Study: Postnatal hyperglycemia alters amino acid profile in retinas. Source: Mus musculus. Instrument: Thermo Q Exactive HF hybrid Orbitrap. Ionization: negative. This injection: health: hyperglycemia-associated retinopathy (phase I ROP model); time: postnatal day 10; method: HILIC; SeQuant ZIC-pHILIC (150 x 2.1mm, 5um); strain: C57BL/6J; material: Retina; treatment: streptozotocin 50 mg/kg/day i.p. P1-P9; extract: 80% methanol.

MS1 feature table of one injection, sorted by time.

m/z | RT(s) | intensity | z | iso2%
96.986 | 614 | 1.3e5 | - | -
227.058 | 614 | 1.1e5 | 1 | 34
114.030 | 614 | 8.6e4 | - | -
160.841 | 614 | 7.5e4 | - | -
260.997 | 614 | 6.8e4 | - | -
210.842 | 614 | 5.4e4 | - | -
154.880 | 614 | 3.2e4 | - | -
158.033 | 614 | 2.6e4 | - | -
189.076 | 614 | 2.3e4 | - | -
164.835 | 614 | 2.2e4 | - | -
289.069 | 614 | 1.9e4 | - | -
248.054 | 614 | 1.9e4 | - | -
146.866 | 614 | 1.9e4 | - | -
154.927 | 614 | 1.9e4 | - | -
294.993 | 614 | 1.8e4 | - | -
353.054 | 614 | 1.7e4 | - | -
96.951 | 615 | 1.2e5 | - | -
150.885 | 615 | 8.9e4 | - | -
176.055 | 615 | 3.8e4 | - | -
344.075 | 615 | 3.6e4 | - | -
100.970 | 615 | 2.5e4 | - | -
310.927 | 615 | 2.3e4 | - | -
245.077 | 615 | 2.0e4 | - | -
284.049 | 615 | 1.8e4 | - | -
136.862 | 617 | 8.5e4 | - | -
199.804 | 617 | 7.7e4 | - | -
247.003 | 617 | 4.2e4 | - | -
351.057 | 617 | 4.2e4 | - | -
135.894 | 617 | 3.1e4 | - | -
192.050 | 617 | 3.0e4 | - | -
308.930 | 617 | 2.2e4 | - | -
175.827 | 617 | 2.1e4 | - | -
138.859 | 617 | 1.8e4 | - | -
195.810 | 618 | 1.1e5 | - | -
285.045 | 618 | 5.6e4 | - | -
256.049 | 618 | 5.6e4 | - | -
98.948 | 618 | 5.2e4 | - | -
68.995 | 618 | 3.0e4 | - | -
222.860 | 618 | 2.2e4 | - | -
144.001 | 618 | 2.1e4 | - | -
171.830 | 618 | 1.9e4 | - | -
159.065 | 618 | 1.8e4 | - | -
204.004 | 618 | 1.8e4 | - | -
160.976 | 618 | 1.7e4 | - | -
288.120 | 619 | 1.3e5 | 1 | -
107.035 | 619 | 1.0e5 | - | -
136.891 | 619 | 8.7e4 | - | -
167.836 | 619 | 8.2e4 | - | -
169.833 | 619 | 7.6e4 | - | -
214.995 | 619 | 7.5e4 | - | -
182.959 | 619 | 7.1e4 | - | -
185.012 | 619 | 4.5e4 | - | -
145.051 | 619 | 2.2e4 | - | -
132.919 | 619 | 2.1e4 | - | -
366.057 | 619 | 2.0e4 | - | -
113.988 | 619 | 1.8e4 | - | -
227.056 | 621 | 9.7e4 | - | -
191.066 | 621 | 4.6e4 | - | -
272.953 | 621 | 2.7e4 | - | -
184.956 | 621 | 2.1e4 | - | -
371.136 | 621 | 1.9e4 | - | -
198.891 | 621 | 1.6e4 | - | -
82.953 | 622 | 6.0e4 | - | -
274.981 | 622 | 3.0e4 | - | -
202.977 | 622 | 2.9e4 | - | -
283.045 | 622 | 2.7e4 | - | -
216.992 | 622 | 2.7e4 | - | -
257.819 | 622 | 2.4e4 | - | -
239.030 | 622 | 2.2e4 | - | -
255.822 | 622 | 2.1e4 | - | -
165.033 | 622 | 2.1e4 | - | -
84.950 | 622 | 1.9e4 | - | -
310.102 | 622 | 1.7e4 | - | -
307.080 | 622 | 1.5e4 | - | -
125.898 | 625 | 9.7e4 | - | -
97.003 | 625 | 6.1e4 | - | -
664.118 | 625 | 3.7e4 | - | -
281.027 | 625 | 1.9e4 | - | -
158.943 | 625 | 1.8e4 | - | -
203.053 | 626 | 5.0e4 | - | -
179.018 | 626 | 3.2e4 | - | -
241.019 | 626 | 2.1e4 | - | -
125.899 | 628 | 1.2e5 | - | -
125.898 | 628 | 6.2e4 | - | -
184.967 | 628 | 3.2e4 | - | -
162.959 | 629 | 5.4e4 | - | -
188.938 | 629 | 4.7e4 | - | -
228.931 | 629 | 3.7e4 | - | -
122.966 | 629 | 3.7e4 | - | -
166.956 | 629 | 3.1e4 | - | -
134.972 | 629 | 1.9e4 | - | -
90.970 | 630 | 1.4e5 | - | -
239.114 | 630 | 6.4e4 | 1 | -
154.026 | 630 | 5.3e4 | - | -
344.110 | 630 | 3.2e4 | - | -
211.083 | 630 | 2.7e4 | - | -
194.990 | 630 | 2.7e4 | - | -
194.939 | 630 | 2.1e4 | - | -
173.957 | 630 | 2.1e4 | - | -
347.025 | 632 | 7.2e4 | 1 | -
365.036 | 632 | 6.2e4 | 1 | -
239.077 | 632 | 5.7e4 | - | -
317.027 | 632 | 4.1e4 | - | -
299.017 | 632 | 3.4e4 | - | -
94.996 | 632 | 3.4e4 | - | -
156.942 | 632 | 3.0e4 | - | -
154.946 | 632 | 2.6e4 | - | -
302.072 | 632 | 2.1e4 | - | -
189.087 | 633 | 1.2e5 | 1 | -
130.013 | 633 | 1.8e4 | - | -
364.052 | 633 | 1.8e4 | - | -
116.927 | 635 | 6.8e4 | - | -
387.078 | 636 | 1.3e5 | 1 | -
390.020 | 636 | 5.2e4 | - | -
194.905 | 636 | 3.1e4 | - | -
170.996 | 636 | 3.0e4 | - | -
149.044 | 636 | 2.2e4 | - | -
206.048 | 636 | 2.0e4 | - | -
195.001 | 636 | 1.7e4 | - | -
383.046 | 638 | 1.4e5 | 1 | -
357.067 | 638 | 1.0e5 | 1 | -
161.008 | 638 | 5.2e4 | - | -
373.055 | 638 | 3.0e4 | - | -
181.030 | 638 | 2.2e4 | - | -
327.086 | 638 | 2.1e4 | - | -
269.027 | 638 | 1.6e4 | - | -
381.031 | 639 | 1.4e5 | 1 | -
103.998 | 639 | 9.9e4 | - | -
204.033 | 639 | 1.9e4 | - | -
542.114 | 639 | 1.6e4 | - | -
382.550 | 640 | 1.4e5 | - | -
272.023 | 640 | 1.4e5 | 1 | -
401.057 | 640 | 1.2e5 | 1 | -
536.067 | 640 | 6.0e4 | 1 | -
715.102 | 640 | 5.9e4 | - | -
254.697 | 640 | 5.5e4 | - | -
766.109 | 640 | 4.8e4 | 1 | -
282.065 | 640 | 4.2e4 | - | -
586.141 | 640 | 3.5e4 | - | -
528.092 | 640 | 2.9e4 | - | -
537.099 | 640 | 2.4e4 | - | -
520.021 | 640 | 2.0e4 | - | -
210.033 | 640 | 1.9e4 | - | -
379.015 | 640 | 1.9e4 | - | -
616.059 | 640 | 1.8e4 | - | -
91.005 | 640 | 1.7e4 | - | -
502.010 | 640 | 1.6e4 | - | -
753.086 | 640 | 1.6e4 | - | -
287.037 | 640 | 1.5e4 | - | -
192.022 | 642 | 6.1e4 | - | -
526.119 | 642 | 4.8e4 | - | -
300.039 | 642 | 3.4e4 | - | -
520.072 | 642 | 2.8e4 | - | -
556.094 | 642 | 2.5e4 | - | -
122.992 | 642 | 2.2e4 | - | -
303.044 | 642 | 2.2e4 | - | -
232.082 | 642 | 1.7e4 | - | -
445.981 | 642 | 1.6e4 | - | -
345.939 | 643 | 8.9e4 | 1 | -
299.037 | 643 | 7.0e4 | - | -
346.169 | 643 | 5.3e4 | 1 | -
272.044 | 643 | 2.1e4 | - | -
211.001 | 645 | 1.0e5 | - | -
522.088 | 645 | 6.6e4 | - | -
309.109 | 645 | 3.0e4 | - | -
218.077 | 645 | 2.9e4 | - | -
228.064 | 645 | 2.1e4 | - | -
253.031 | 645 | 1.8e4 | - | -
242.051 | 645 | 1.7e4 | - | -
294.029 | 647 | 9.3e4 | - | -
202.071 | 647 | 9.1e4 | 1 | -
179.055 | 647 | 7.1e4 | - | -
499.107 | 647 | 6.4e4 | 1 | -
131.034 | 647 | 3.3e4 | - | -
94.996 | 647 | 2.9e4 | - | -
119.034 | 647 | 2.5e4 | - | -
501.125 | 647 | 2.2e4 | - | -
135.044 | 647 | 2.1e4 | - | -
486.056 | 647 | 1.9e4 | - | -
338.073 | 647 | 1.7e4 | - | -
603.159 | 648 | 1.1e5 | 1 | -
236.004 | 648 | 9.0e4 | - | -
298.114 | 648 | 6.9e4 | 1 | -
175.060 | 648 | 3.6e4 | - | -
87.044 | 648 | 3.1e4 | - | -
214.832 | 648 | 1.9e4 | - | -
74.023 | 650 | 1.0e5 | - | -
231.098 | 650 | 7.2e4 | - | -
127.896 | 650 | 4.3e4 | - | -
168.042 | 650 | 3.7e4 | - | -
118.026 | 650 | 3.5e4 | - | -
298.035 | 650 | 3.4e4 | - | -
271.102 | 650 | 2.4e4 | - | -
130.034 | 651 | 1.4e5 | - | -
274.177 | 651 | 6.9e4 | - | -
164.979 | 651 | 6.8e4 | - | -
315.088 | 651 | 5.0e4 | - | -
93.018 | 651 | 4.6e4 | - | -
334.125 | 651 | 2.8e4 | - | -
173.044 | 651 | 2.6e4 | - | -
307.067 | 651 | 2.5e4 | - | -
345.105 | 651 | 1.9e4 | - | -
141.979 | 651 | 1.8e4 | - | -
226.048 | 653 | 9.1e4 | - | -
357.046 | 653 | 8.5e4 | - | -
165.056 | 653 | 7.9e4 | - | -
241.071 | 653 | 7.0e4 | - | -
78.958 | 653 | 6.7e4 | - | -
608.195 | 653 | 6.2e4 | - | -
309.094 | 653 | 4.6e4 | - | -
242.079 | 653 | 4.4e4 | - | -
154.095 | 653 | 3.7e4 | - | -
152.995 | 653 | 3.7e4 | - | -
355.100 | 653 | 3.2e4 | - | -
192.987 | 653 | 2.8e4 | - | -
739.265 | 653 | 2.3e4 | - | -
339.035 | 653 | 2.1e4 | - | -
239.139 | 653 | 1.8e4 | - | -
249.120 | 653 | 1.7e4 | - | -
122.057 | 653 | 1.7e4 | - | -
194.868 | 653 | 1.5e4 | - | -
411.165 | 654 | 5.4e4 | - | -
155.058 | 654 | 4.2e4 | - | -
309.131 | 654 | 4.0e4 | - | -
110.071 | 654 | 2.8e4 | - | -
318.199 | 654 | 2.7e4 | - | -
118.027 | 654 | 2.6e4 | - | -
317.994 | 654 | 2.5e4 | - | -
317.111 | 654 | 1.9e4 | - | -
91.005 | 654 | 1.7e4 | - | -
88.084 | 656 | 7.7e4 | - | -
131.045 | 656 | 5.9e4 | - | -
304.078 | 656 | 5.8e4 | - | -
649.304 | 656 | 5.5e4 | - | -
130.142 | 656 | 5.2e4 | - | -
337.090 | 656 | 4.5e4 | - | -
93.045 | 656 | 3.7e4 | - | -
285.022 | 656 | 3.5e4 | - | -
644.268 | 656 | 2.6e4 | - | -
129.981 | 656 | 2.5e4 | - | -
167.010 | 656 | 2.3e4 | - | -
341.150 | 656 | 2.2e4 | - | -
157.131 | 656 | 2.0e4 | - | -
523.270 | 657 | 1.1e5 | - | -
518.234 | 657 | 9.0e4 | - | -
540.054 | 657 | 6.1e4 | - | -
262.128 | 657 | 5.7e4 | - | -
270.065 | 657 | 5.5e4 | - | -
663.105 | 657 | 4.6e4 | - | -
154.027 | 657 | 3.8e4 | - | -
307.113 | 657 | 2.8e4 | - | -
785.410 | 657 | 2.5e4 | - | -
137.034 | 657 | 2.2e4 | - | -
97.027 | 659 | 1.2e5 | - | -
241.011 | 659 | 1.2e5 | - | -
214.044 | 659 | 1.0e5 | - | -
654.340 | 659 | 7.9e4 | - | -
218.066 | 659 | 5.6e4 | - | -
116.933 | 659 | 5.4e4 | - | -
793.171 | 659 | 4.5e4 | - | -
285.131 | 659 | 4.0e4 | - | -
321.105 | 659 | 3.7e4 | - | -
162.069 | 659 | 3.7e4 | - | -
416.201 | 659 | 3.6e4 | - | -
107.035 | 660 | 1.3e5 | - | -
186.019 | 660 | 5.9e4 | - | -
322.089 | 660 | 5.3e4 | - | -
92.024 | 660 | 3.7e4 | - | -
363.074 | 660 | 3.5e4 | - | -
300.120 | 660 | 3.4e4 | - | -
82.029 | 660 | 1.9e4 | - | -
112.987 | 662 | 1.3e5 | - | -
432.127 | 662 | 8.2e4 | - | -
310.125 | 662 | 7.1e4 | - | -
175.149 | 662 | 6.0e4 | - | -
225.999 | 662 | 2.7e4 | - | -
91.039 | 662 | 2.7e4 | - | -
197.031 | 662 | 2.0e4 | - | -
69.837 | 662 | 1.6e4 | - | -
568.233 | 663 | 9.2e4 | - | -
174.897 | 663 | 7.3e4 | - | -
349.041 | 663 | 5.6e4 | - | -
381.110 | 663 | 4.6e4 | - | -
121.039 | 663 | 3.8e4 | - | -
366.067 | 663 | 2.0e4 | - | -
437.163 | 665 | 6.7e4 | - | -
79.956 | 665 | 5.3e4 | - | -
135.044 | 665 | 2.7e4 | - | -
100.565 | 665 | 2.0e4 | - | -
238.020 | 666 | 1.1e5 | - | -
215.114 | 666 | 9.3e4 | - | -
371.083 | 666 | 8.2e4 | - | -
386.146 | 666 | 8.1e4 | - | -
351.175 | 666 | 7.1e4 | - | -
373.039 | 666 | 6.5e4 | - | -
562.178 | 666 | 5.2e4 | - | -
366.039 | 666 | 4.0e4 | - | -
174.389 | 666 | 2.8e4 | - | -
91.036 | 666 | 2.0e4 | - | -
113.023 | 668 | 1.1e5 | - | -
255.076 | 668 | 6.7e4 | - | -
102.018 | 668 | 6.0e4 | - | -
125.017 | 668 | 5.1e4 | - | -
228.080 | 668 | 4.1e4 | - | -
127.002 | 668 | 3.9e4 | - | -
322.021 | 669 | 1.3e5 | - | -
175.985 | 669 | 6.7e4 | - | -
277.058 | 669 | 5.3e4 | - | -
350.049 | 671 | 1.2e5 | - | -
201.020 | 671 | 9.6e4 | - | -
253.002 | 671 | 8.3e4 | - | -
175.662 | 671 | 2.6e4 | - | -
174.898 | 672 | 1.3e5 | - | -
107.035 | 672 | 1.1e5 | - | -
109.040 | 672 | 5.6e4 | - | -
279.345 | 672 | 2.8e4 | - | -
365.135 | 673 | 6.9e4 | - | -
174.939 | 673 | 6.6e4 | - | -
630.121 | 673 | 3.8e4 | - | -
174.857 | 673 | 3.0e4 | - | -
550.069 | 675 | 1.2e5 | - | -
222.864 | 675 | 9.1e4 | - | -
364.088 | 675 | 8.5e4 | - | -
505.106 | 675 | 7.0e4 | - | -
905.058 | 675 | 5.0e4 | - | -
231.062 | 677 | 9.4e4 | - | -
222.865 | 677 | 6.1e4 | - | -
99.044 | 677 | 3.9e4 | - | -
115.442 | 677 | 3.9e4 | - | -
78.294 | 677 | 3.4e4 | - | -
88.386 | 677 | 3.2e4 | - | -
278.998 | 679 | 1.3e5 | - | -
379.069 | 679 | 1.3e5 | - | -
126.027 | 679 | 8.1e4 | - | -
207.989 | 679 | 7.9e4 | - | -
108.032 | 679 | 5.3e4 | - | -
461.768 | 679 | 5.2e4 | - | -
157.130 | 679 | 4.5e4 | - | -
95.968 | 679 | 3.3e4 | - | -
299.944 | 679 | 2.8e4 | - | -
293.012 | 681 | 1.4e5 | - | -
483.057 | 681 | 1.3e5 | - | -
556.106 | 681 | 1.1e5 | - | -
793.071 | 681 | 8.0e4 | - | -
123.625 | 681 | 7.9e4 | - | -
255.009 | 681 | 6.1e4 | - | -
123.627 | 681 | 5.4e4 | - | -
197.975 | 681 | 4.4e4 | - | -
122.998 | 681 | 3.7e4 | - | -
256.236 | 681 | 3.0e4 | - | -
186.996 | 681 | 2.8e4 | - | -
81.952 | 683 | 1.2e5 | - | -
545.037 | 683 | 9.5e4 | - | -
261.072 | 683 | 9.1e4 | - | -
681.121 | 683 | 8.2e4 | - | -
253.013 | 683 | 7.3e4 | - | -
733.087 | 683 | 7.1e4 | - | -
503.043 | 683 | 5.8e4 | - | -
200.055 | 683 | 5.7e4 | - | -
107.991 | 683 | 5.5e4 | - | -
123.627 | 683 | 5.3e4 | - | -
124.386 | 683 | 5.2e4 | - | -
144.077 | 683 | 5.1e4 | - | -
353.541 | 683 | 5.1e4 | - | -
811.590 | 683 | 4.8e4 | - | -
279.342 | 683 | 4.6e4 | - | -
226.267 | 683 | 4.2e4 | - | -
279.076 | 683 | 3.8e4 | - | -
86.023 | 683 | 3.0e4 | - | -
91.037 | 683 | 2.5e4 | - | -
124.022 | 684 | 1.2e5 | - | -
123.907 | 684 | 1.0e5 | - | -
126.028 | 684 | 1.0e5 | - | -
128.006 | 684 | 8.7e4 | - | -
520.106 | 684 | 8.2e4 | - | -
298.024 | 684 | 6.6e4 | - | -
628.520 | 684 | 5.9e4 | - | -
905.074 | 684 | 5.8e4 | - | -
396.018 | 684 | 5.8e4 | - | -
226.269 | 684 | 5.0e4 | - | -
123.974 | 684 | 4.5e4 | - | -
100.564 | 684 | 3.8e4 | - | -
186.999 | 684 | 3.8e4 | - | -
217.082 | 684 | 2.7e4 | - | -
521.033 | 686 | 9.4e4 | - | -
204.051 | 686 | 8.6e4 | - | -
222.868 | 686 | 6.6e4 | - | -
272.999 | 686 | 6.3e4 | - | -
272.089 | 686 | 5.8e4 | - | -
119.975 | 686 | 3.7e4 | - | -
69.836 | 686 | 3.6e4 | - | -
157.131 | 686 | 3.6e4 | - | -
88.386 | 686 | 3.4e4 | - | -
78.294 | 686 | 2.8e4 | - | -
433.087 | 688 | 1.3e5 | - | -
101.071 | 688 | 6.2e4 | - | -
123.910 | 688 | 4.0e4 | - | -
295.093 | 688 | 3.3e4 | - | -
100.563 | 688 | 3.2e4 | - | -
82.029 | 688 | 2.5e4 | - | -
